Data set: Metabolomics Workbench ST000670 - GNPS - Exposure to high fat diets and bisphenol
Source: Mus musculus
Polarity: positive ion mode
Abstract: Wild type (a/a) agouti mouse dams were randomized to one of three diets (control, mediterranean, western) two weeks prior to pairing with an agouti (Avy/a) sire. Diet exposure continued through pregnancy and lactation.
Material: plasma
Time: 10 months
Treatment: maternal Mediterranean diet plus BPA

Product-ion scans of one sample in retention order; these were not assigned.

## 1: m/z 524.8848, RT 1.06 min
m_z <- c(93.0107, 98.9838, 202.9808, 204.9781, 208.9510, 210.9490, 263.1249, 318.9175, 318.9242, 320.9197, 439.2380, 449.1587, 457.2593, 502.3114, 502.3653, 522.8892, 523.2623, 524.8897)
i <- c(8, 7, 8, 11, 32, 13, 8, 8, 7, 62, 23, 8, 23, 100, 17, 84, 24, 67)

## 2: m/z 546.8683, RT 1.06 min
m_z <- c(210.9467, 318.9214, 320.9184, 322.9159, 413.2753, 415.2142, 451.1485, 457.2599, 502.3063, 502.3208, 502.3446, 522.8973, 523.2687, 524.2698, 524.8857, 524.9100, 529.8811, 546.8694)
i <- c(2, 6, 9, 4, 3, 5, 2, 9, 3, 7, 5, 14, 3, 3, 19, 6, 4, 100)

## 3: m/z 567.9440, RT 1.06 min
m_z <- c(184.0714, 320.9189, 322.9161, 478.2375, 502.3103, 502.3292, 506.2495, 522.3940, 522.8915, 522.9103, 524.8907, 524.9052, 529.8880, 546.5274, 546.8670, 547.1525, 567.9495)
i <- c(61, 9, 6, 4, 6, 4, 3, 3, 6, 3, 4, 6, 10, 4, 100, 4, 35)

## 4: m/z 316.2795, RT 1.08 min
m_z <- c(57.0714, 71.0868, 81.0708, 95.0860, 121.1000, 141.1262, 149.0236, 155.1436, 161.1329, 165.1260, 235.2388, 245.2265, 253.2524, 263.2372, 281.2467, 299.2580, 313.1390, 313.2173)
i <- c(4, 3, 3, 3, 2, 4, 11, 4, 3, 2, 4, 8, 3, 10, 16, 100, 2, 3)

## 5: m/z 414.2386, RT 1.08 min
m_z <- c(95.0491, 119.0850, 129.0531, 133.0645, 135.0804, 199.1086, 207.0999, 235.2431, 245.2281, 247.1319, 253.2518, 263.1270, 263.2386, 281.2479, 299.2576, 316.2817, 397.2013, 414.2397)
i <- c(10, 32, 6, 12, 10, 4, 4, 4, 11, 4, 6, 100, 8, 12, 73, 5, 78, 41)

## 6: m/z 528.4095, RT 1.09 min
m_z <- c(89.0596, 119.0831, 124.9992, 133.0860, 177.1121, 184.0732, 221.1378, 229.2146, 272.2557, 273.2441, 327.2048, 335.2596, 353.2255, 371.2276, 500.3165, 511.3859, 518.3181, 528.4106)
i <- c(5, 3, 5, 16, 8, 72, 3, 7, 2, 3, 2, 4, 3, 22, 7, 30, 9, 100)

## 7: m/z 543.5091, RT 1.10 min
m_z <- c(129.1017, 133.0868, 177.1111, 184.0728, 185.0759, 272.2572, 371.2293, 456.2858, 483.2756, 511.3853, 526.1819, 526.8840, 528.3044, 528.4091, 543.5098)
i <- c(2, 2, 3, 10, 2, 100, 5, 9, 4, 10, 9, 17, 3, 37, 44)

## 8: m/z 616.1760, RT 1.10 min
m_z <- c(184.0714, 254.2465, 272.2580, 456.2879, 498.1479, 526.1813, 526.8821, 528.4110, 543.1823, 543.3243, 543.3989, 543.5092, 544.3394, 556.2731, 557.1620, 599.4346, 614.2263, 616.1768)
i <- c(1, 2, 8, 2, 1, 1, 1, 1, 1, 5, 1, 6, 1, 1, 11, 2, 1, 100)

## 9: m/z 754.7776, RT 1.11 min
m_z <- c(557.1637, 616.1768, 616.4642, 676.2293, 754.7733)
i <- c(17, 100, 7, 6, 29)

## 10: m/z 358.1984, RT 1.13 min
m_z <- c(59.0636, 91.0559, 119.0874, 149.0225, 173.1298, 205.0825, 247.0508, 274.9764, 292.9843, 294.2328, 313.1411, 335.0278, 335.1230, 335.2111, 341.0933, 341.1784, 341.2875, 358.2004)
i <- c(6, 8, 13, 16, 29, 6, 6, 22, 31, 8, 9, 7, 89, 12, 100, 10, 10, 52)

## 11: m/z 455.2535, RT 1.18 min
m_z <- c(59.0620, 135.0786, 199.1088, 207.1003, 263.1256, 397.1998, 398.1942, 398.3228, 419.1832, 420.3283, 435.1556, 442.2356, 442.2579, 442.3503, 442.3735, 455.2555)
i <- c(54, 5, 3, 7, 26, 100, 3, 9, 10, 3, 22, 3, 19, 27, 5, 23)

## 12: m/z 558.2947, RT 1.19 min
m_z <- c(146.9810, 162.9548, 337.2722, 359.2580, 483.2455, 499.2207, 525.1754, 532.2804, 542.3194, 558.2944)
i <- c(1, 4, 6, 1, 15, 21, 2, 1, 42, 100)

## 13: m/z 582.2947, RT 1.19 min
m_z <- c(146.9809, 162.9532, 361.2724, 383.2542, 499.2273, 507.2462, 523.2206, 558.2934, 566.3193, 582.2938)
i <- c(2, 3, 3, 5, 1, 35, 23, 4, 54, 100)

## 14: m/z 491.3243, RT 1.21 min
m_z <- c(133.0644, 184.0702, 187.1114, 231.0995, 249.1121, 291.1596, 337.2692, 415.2117, 425.2313, 425.2500, 434.2560, 471.2753, 471.3288, 478.3214, 488.2988, 488.3581, 488.3765, 491.3209)
i <- c(5, 12, 2, 5, 7, 2, 6, 14, 3, 3, 10, 6, 4, 100, 7, 7, 5, 68)

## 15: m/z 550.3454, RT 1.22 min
m_z <- c(119.0846, 311.2576, 361.2745, 367.2834, 457.2313, 477.2163, 491.2726, 491.3156, 516.3032, 533.2554, 550.3452)
i <- c(2, 5, 2, 2, 56, 4, 14, 3, 100, 7, 43)

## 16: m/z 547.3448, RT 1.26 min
m_z <- c(104.1060, 105.1106, 184.0726, 185.0756, 186.0768, 187.0788, 354.2762, 361.2721, 385.2728, 467.2714, 494.3285, 502.2929, 508.2787, 523.3484, 526.2913, 526.3334, 529.3377, 547.3478)
i <- c(3, 2, 15, 5, 7, 2, 1, 1, 35, 3, 1, 2, 6, 10, 46, 9, 6, 100)

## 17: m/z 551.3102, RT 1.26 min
m_z <- c(104.1066, 184.0726, 185.0763, 186.0769, 187.0807, 240.0981, 337.2746, 343.1953, 385.2687, 492.2801, 497.1974, 502.2620, 502.3264, 526.2863, 526.3237, 529.3337, 544.3273, 547.3449)
i <- c(13, 31, 15, 14, 6, 7, 5, 8, 8, 6, 5, 9, 6, 14, 17, 12, 7, 100)

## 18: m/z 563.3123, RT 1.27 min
m_z <- c(104.1056, 184.0729, 240.0962, 343.1907, 473.1924, 479.1852, 492.2713, 497.1971, 502.3422, 526.3274, 527.3288, 542.3251, 544.3390, 547.3486, 551.3105, 551.3474, 558.2894, 559.2964)
i <- c(45, 30, 30, 36, 27, 43, 18, 40, 13, 85, 13, 13, 32, 100, 34, 66, 42, 18)

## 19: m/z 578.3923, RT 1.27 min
m_z <- c(184.0721, 502.3270, 520.3381, 570.1823, 570.3433, 578.3909)
i <- c(20, 5, 100, 2, 18, 8)

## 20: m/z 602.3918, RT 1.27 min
m_z <- c(104.1069, 184.0720, 502.3251, 520.3365, 526.3287, 544.3372, 602.3914)
i <- c(2, 19, 2, 28, 4, 100, 8)

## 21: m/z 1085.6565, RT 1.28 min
m_z <- c(184.0724, 483.2457, 507.2455, 520.3361, 542.3195, 544.3367, 566.3206, 1063.6681, 1085.6520)
i <- c(1, 1, 1, 9, 6, 10, 6, 46, 100)

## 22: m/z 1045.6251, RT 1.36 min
m_z <- c(184.0722, 483.2478, 520.3387, 526.3370, 542.3213, 544.3386, 568.3380, 1045.6278)
i <- c(2, 9, 52, 4, 9, 100, 3, 93)

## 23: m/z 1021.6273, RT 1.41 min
m_z <- c(502.3270, 520.3381, 544.3375, 590.4240, 1021.6226)
i <- c(3, 100, 27, 3, 53)

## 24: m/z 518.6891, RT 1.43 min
m_z <- c(86.0971, 124.9996, 146.9807, 184.0727, 257.2471, 313.2726, 314.2764, 459.2473, 460.2509, 473.1954, 496.3384, 516.6635)
i <- c(3, 2, 28, 32, 2, 44, 2, 100, 6, 3, 11, 2)

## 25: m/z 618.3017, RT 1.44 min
m_z <- c(104.1067, 184.0723, 185.0764, 186.0764, 319.1944, 337.2050, 339.2790, 439.1910, 443.1857, 473.1946, 499.2093, 502.2597, 504.3320, 521.3471, 522.3450, 558.2841, 618.3057)
i <- c(3, 9, 4, 3, 1, 4, 1, 1, 2, 3, 3, 7, 8, 1, 56, 15, 100)

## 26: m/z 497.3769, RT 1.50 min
m_z <- c(124.9995, 184.0737, 185.0765, 479.3333)
i <- c(4, 100, 31, 9)

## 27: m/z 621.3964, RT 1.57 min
m_z <- c(124.9989, 184.0723, 363.2873, 528.3432, 546.3537, 621.3958)
i <- c(1, 14, 1, 5, 32, 100)

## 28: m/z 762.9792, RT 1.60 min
m_z <- c(104.1067, 133.0858, 177.1112, 371.2275, 415.2533, 459.2487, 478.3274, 496.3368, 510.3552, 515.3127, 518.3188, 526.3009, 534.2936, 555.1819, 583.4453, 600.3249, 600.4670, 762.9795)
i <- c(11, 2, 4, 2, 30, 3, 8, 5, 3, 5, 4, 3, 4, 2, 6, 3, 100, 81)

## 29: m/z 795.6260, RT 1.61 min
m_z <- c(184.0721, 478.3286, 496.3394, 515.3134, 762.9804, 763.4811, 795.6216)
i <- c(5, 6, 100, 2, 26, 6, 64)

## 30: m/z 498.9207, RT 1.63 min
m_z <- c(86.0965, 104.1071, 105.1102, 124.9997, 126.0019, 127.0040, 184.0730, 185.0753, 186.0771, 259.1100, 313.2754, 314.2761, 315.2799, 421.2601, 478.3250, 480.3343, 481.3356, 496.7559)
i <- c(3, 11, 5, 8, 2, 2, 100, 47, 35, 2, 2, 3, 7, 3, 2, 39, 5, 3)

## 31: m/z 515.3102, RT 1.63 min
m_z <- c(104.1070, 133.0847, 177.1116, 184.0728, 239.1479, 240.0982, 283.1758, 313.2709, 327.2006, 449.1955, 475.2206, 478.2556, 478.3281, 495.3864, 498.3447, 499.3431, 512.4146, 515.3111)
i <- c(18, 5, 5, 2, 2, 2, 2, 5, 48, 6, 3, 3, 18, 8, 5, 3, 100, 10)

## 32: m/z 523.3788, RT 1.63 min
m_z <- c(124.9993, 184.0729, 185.0753, 478.3301, 505.3477, 512.4187, 515.3129)
i <- c(3, 100, 24, 2, 9, 2, 11)

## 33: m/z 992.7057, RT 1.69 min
m_z <- c(184.0725, 478.3279, 479.3314, 496.3392, 497.3430, 599.4384, 600.4404, 989.4879)
i <- c(8, 7, 5, 100, 79, 5, 7, 8)

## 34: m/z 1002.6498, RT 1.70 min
m_z <- c(184.0725, 478.3284, 479.3306, 496.3385, 497.3425, 518.3193, 991.6711, 992.6744, 1002.6600)
i <- c(3, 3, 2, 39, 25, 7, 44, 100, 28)

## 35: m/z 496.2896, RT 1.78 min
m_z <- c(86.0972, 104.1077, 124.9993, 184.0732, 258.1096, 313.2733, 419.2552, 478.3289, 494.7542)
i <- c(4, 19, 5, 100, 2, 6, 2, 36, 4)

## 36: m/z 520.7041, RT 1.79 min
m_z <- c(104.1064, 124.9992, 184.0725, 258.1098, 313.2723, 459.2462, 460.2513, 461.2514, 478.3265, 485.2634, 496.3382, 502.3273, 504.3448, 518.3190)
i <- c(10, 6, 100, 3, 4, 3, 2, 12, 13, 3, 50, 13, 2, 6)

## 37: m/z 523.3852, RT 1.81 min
m_z <- c(86.0971, 104.1077, 105.1109, 124.9993, 184.0731, 185.0759, 258.1090, 339.2886, 340.2926, 504.3429, 505.3475, 521.6873)
i <- c(3, 19, 5, 6, 100, 25, 2, 2, 4, 3, 45, 5)

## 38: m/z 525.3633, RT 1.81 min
m_z <- c(104.1068, 124.9995, 184.0729, 185.0759, 186.0772, 340.2928, 446.2747, 505.3480, 507.3535, 523.3579, 525.3641)
i <- c(3, 6, 80, 25, 7, 4, 3, 23, 6, 60, 100)

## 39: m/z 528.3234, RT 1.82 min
m_z <- c(104.1065, 184.0724, 185.0746, 186.0773, 339.2874, 387.2878, 425.2622, 469.2905, 505.3448, 507.3523, 523.3580, 524.3524, 524.3739, 525.3626, 526.6925)
i <- c(6, 10, 5, 7, 5, 3, 2, 38, 7, 7, 20, 2, 2, 100, 2)

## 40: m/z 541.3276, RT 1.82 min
m_z <- c(104.1071, 184.0729, 240.0990, 321.2094, 339.2907, 387.2892, 425.2615, 445.2025, 469.2901, 475.2125, 504.2773, 504.3476, 505.3481, 523.3591, 525.3634, 528.3196, 528.3616, 541.3319)
i <- c(23, 13, 5, 4, 12, 5, 9, 5, 55, 13, 5, 28, 7, 10, 41, 7, 100, 22)

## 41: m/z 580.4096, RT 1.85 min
m_z <- c(184.0727, 504.3445, 522.3558, 572.3713, 580.4077)
i <- c(12, 5, 100, 15, 8)

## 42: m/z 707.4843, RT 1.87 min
m_z <- c(133.0860, 177.1116, 503.3053, 685.5080, 702.5361, 707.4925)
i <- c(1, 1, 10, 1, 45, 100)

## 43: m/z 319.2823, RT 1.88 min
m_z <- c(56.9676, 71.9516, 89.0598, 119.0161, 128.9814, 151.0964, 257.1050, 279.1258, 281.2568, 297.3294, 298.1611, 298.2354, 298.2733, 298.3519, 301.2165)
i <- c(7, 2, 4, 2, 5, 5, 2, 2, 2, 2, 4, 3, 100, 3, 2)

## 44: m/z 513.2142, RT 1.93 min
m_z <- c(325.2112, 457.1520, 513.2137)
i <- c(9, 100, 32)

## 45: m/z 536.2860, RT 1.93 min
m_z <- c(165.0304, 183.0412, 184.0729, 229.0015, 379.1077, 435.1698, 457.1523, 491.2313, 513.2151, 513.3614, 536.2924)
i <- c(6, 11, 5, 32, 6, 100, 85, 25, 20, 9, 22)

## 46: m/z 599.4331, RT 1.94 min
m_z <- c(133.0853, 177.1125, 184.0732, 283.1734, 319.1935, 327.2013, 337.2044, 355.2165, 371.2259, 379.2528, 470.2302, 511.2790, 512.3605, 526.2908, 553.4300, 570.3505, 570.4575, 599.4359)
i <- c(7, 7, 3, 3, 17, 5, 53, 3, 59, 2, 3, 15, 4, 3, 5, 10, 100, 32)

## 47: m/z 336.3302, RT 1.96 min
m_z <- c(57.0723, 69.0718, 89.0606, 95.0861, 109.0994, 123.1157, 133.0866, 135.1145, 139.1143, 147.1145, 151.0961, 161.1305, 161.1470, 169.1581, 175.1512, 277.2900, 301.2878, 319.2922)
i <- c(4, 5, 25, 3, 5, 7, 12, 3, 5, 6, 100, 5, 3, 5, 5, 3, 16, 73)

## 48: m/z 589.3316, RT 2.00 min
m_z <- c(59.0613, 184.0727, 229.0021, 393.0926, 449.1499, 475.2216, 485.1902, 519.3010, 520.3415, 529.2844, 532.2740, 533.2906, 561.2866, 575.4125, 578.3381, 578.3918, 578.4224, 589.3268)
i <- c(15, 3, 4, 2, 5, 3, 5, 8, 8, 2, 1, 3, 2, 64, 41, 5, 15, 100)

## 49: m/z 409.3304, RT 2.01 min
m_z <- c(57.0715, 71.0862, 85.1015, 149.0232, 151.0763, 163.0755, 165.0897, 177.0892, 191.1085, 240.2672, 258.2781, 265.1778, 268.2648, 279.1903, 286.2735, 293.2097, 391.3293, 409.3317)
i <- c(4, 4, 4, 5, 11, 5, 16, 9, 5, 6, 56, 8, 26, 4, 100, 8, 9, 41)

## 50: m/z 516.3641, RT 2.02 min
m_z <- c(104.1068, 124.9994, 184.0727, 258.1107, 327.2882, 413.2628, 433.2716, 457.2896, 492.3452, 510.3549, 516.3637)
i <- c(3, 9, 100, 2, 14, 3, 4, 26, 23, 43, 71)

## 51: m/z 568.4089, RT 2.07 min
m_z <- c(184.0720, 492.3432, 510.3544, 512.3605, 568.4072)
i <- c(14, 6, 100, 16, 9)

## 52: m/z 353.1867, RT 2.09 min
m_z <- c(55.0576, 57.0717, 81.0715, 83.0496, 95.0848, 147.0795, 147.1152, 159.0201, 211.0501, 215.0841, 289.2965, 297.1220, 317.2812, 318.2853, 335.2952, 336.2972, 336.3224, 353.1872)
i <- c(2, 1, 1, 11, 1, 2, 5, 4, 1, 1, 1, 1, 3, 2, 18, 12, 2, 100)

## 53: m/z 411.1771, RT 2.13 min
m_z <- c(59.0633, 89.0543, 89.0623, 133.0634, 133.0854, 177.1132, 327.0812, 352.3293, 369.1224, 369.1438, 411.1795)
i <- c(23, 2, 2, 100, 10, 17, 63, 19, 28, 10, 65)

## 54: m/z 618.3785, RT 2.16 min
m_z <- c(88.0761, 88.1129, 119.0849, 433.1544, 531.2730, 534.2776, 589.3267, 616.4080, 618.3781)
i <- c(1, 27, 1, 1, 3, 1, 24, 1, 100)

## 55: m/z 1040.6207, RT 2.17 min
m_z <- c(492.3463, 508.3735, 509.3784, 510.3551, 531.2742, 553.2551, 618.3745, 630.3793, 1040.6257)
i <- c(3, 3, 4, 100, 3, 23, 3, 13, 17)

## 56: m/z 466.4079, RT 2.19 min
m_z <- c(151.0741, 239.1463, 240.1014, 333.2462, 334.2204, 375.2706, 377.2637, 413.3350, 417.3054, 431.0654, 431.3547, 443.3324, 449.3654, 459.2493, 459.3077, 466.4103)
i <- c(4, 4, 2, 9, 2, 3, 2, 4, 2, 3, 6, 100, 3, 5, 71, 27)

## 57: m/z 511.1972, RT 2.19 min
m_z <- c(104.1072, 184.0726, 185.0757, 455.1358, 473.1462, 492.3411, 493.3489, 509.5571, 511.1988)
i <- c(1, 9, 1, 27, 1, 2, 1, 1, 100)

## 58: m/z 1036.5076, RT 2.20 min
m_z <- c(119.0850, 397.2001, 411.1808, 489.2169, 503.3047, 531.2734, 546.3546, 547.2714, 547.3346, 548.2994, 548.3565, 716.5532, 760.5765, 1036.5116)
i <- c(4, 6, 2, 2, 3, 100, 5, 4, 18, 48, 3, 14, 84, 38)

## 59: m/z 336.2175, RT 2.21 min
m_z <- c(268.2622, 295.1905, 313.2042, 331.2148)
i <- c(48, 14, 90, 100)

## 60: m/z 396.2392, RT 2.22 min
m_z <- c(195.1211, 196.1236, 197.1255, 203.1767, 268.2597, 287.2341, 295.1938, 313.2033, 331.2157, 336.2497, 349.2246, 354.2327, 355.2155, 355.2495, 373.2267, 373.2594, 379.2812, 379.3307)
i <- c(8, 9, 9, 4, 8, 9, 17, 90, 100, 6, 6, 6, 9, 4, 9, 8, 7, 13)
